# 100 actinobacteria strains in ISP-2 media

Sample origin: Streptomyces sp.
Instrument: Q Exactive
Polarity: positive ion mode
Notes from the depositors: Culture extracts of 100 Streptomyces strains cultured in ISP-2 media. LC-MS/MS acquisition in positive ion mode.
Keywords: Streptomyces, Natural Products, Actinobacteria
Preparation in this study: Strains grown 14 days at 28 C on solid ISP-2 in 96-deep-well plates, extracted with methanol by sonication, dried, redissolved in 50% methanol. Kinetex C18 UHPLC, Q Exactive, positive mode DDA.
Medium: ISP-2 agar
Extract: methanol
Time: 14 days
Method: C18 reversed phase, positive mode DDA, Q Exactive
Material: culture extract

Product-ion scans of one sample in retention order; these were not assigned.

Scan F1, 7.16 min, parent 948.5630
mz,intensity
155.011,5
251.237,5
294.279,5
313.274,19
314.277,5
325.274,100
326.278,11
436.283,3
445.233,3
448.282,7

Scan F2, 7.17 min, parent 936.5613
mz,intensity
155.010,3
216.064,3
282.280,5
313.274,100
314.278,10
325.274,17
326.278,3
393.241,10
436.284,11
454.294,6

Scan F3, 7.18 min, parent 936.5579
mz,intensity
155.011,3
216.063,3
282.280,5
313.274,100
314.277,10
325.274,14
393.240,11
433.233,2
436.283,13
454.294,7

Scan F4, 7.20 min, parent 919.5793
mz,intensity
313.274,100
314.277,11
325.274,100
326.278,9
393.241,13
405.241,6
436.283,24
448.283,11
454.294,12
466.294,7

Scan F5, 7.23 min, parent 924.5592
mz,intensity
155.011,3
216.063,2
282.280,5
313.274,100
314.278,11
393.241,10
436.283,12
437.285,2
454.294,6

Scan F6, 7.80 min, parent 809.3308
mz,intensity
123.081,3
365.280,3
399.052,68
400.055,7
401.067,4
427.047,15
428.051,3
445.057,100
446.060,12
809.332,19

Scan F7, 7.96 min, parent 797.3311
mz,intensity
123.042,5
399.052,86
400.056,9
401.068,5
427.047,20
445.058,100
446.060,10
537.488,5
779.319,4
797.331,37

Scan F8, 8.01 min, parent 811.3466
mz,intensity
367.297,3
399.052,65
400.055,6
401.068,3
417.063,2
427.047,14
445.058,100
446.060,10
666.273,2
811.347,23

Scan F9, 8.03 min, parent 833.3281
mz,intensity
373.284,7
380.031,2
389.278,13
405.038,2
407.289,2
423.048,2
439.045,2
467.040,35
468.042,4
833.329,100

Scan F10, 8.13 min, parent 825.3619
mz,intensity
145.097,2
367.296,3
413.068,72
414.071,7
415.083,4
441.062,13
459.073,100
460.076,11
825.362,24

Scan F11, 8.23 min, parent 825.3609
mz,intensity
123.081,4
399.052,61
400.055,7
413.067,11
427.047,11
445.058,100
446.060,10
459.073,14
565.520,5
825.361,26

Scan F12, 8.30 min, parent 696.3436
mz,intensity
393.087,3
469.117,3
525.181,31
526.184,4
581.244,100
582.247,18
637.307,27
638.311,6

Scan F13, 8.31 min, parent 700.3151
mz,intensity
659.289,100
660.292,23
700.315,16

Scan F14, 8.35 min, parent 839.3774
mz,intensity
145.098,2
395.328,2
399.052,64
400.055,6
401.067,3
427.047,14
445.058,100
446.060,11
694.302,2
839.378,27

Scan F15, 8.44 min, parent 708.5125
mz,intensity
123.081,4
439.204,4
495.267,74
496.271,12
551.330,100
552.333,20
607.393,70
608.395,16
663.454,16
664.458,4

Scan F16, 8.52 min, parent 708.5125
mz,intensity
123.081,2
439.205,5
495.267,62
496.271,8
551.330,100
552.333,16
607.393,62
608.396,14
663.455,14
664.456,3

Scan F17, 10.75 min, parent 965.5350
mz,intensity
226.952,14
286.991,100
287.994,4
308.973,11
362.927,4
762.504,7
897.545,87
898.550,20
931.643,5
932.146,4
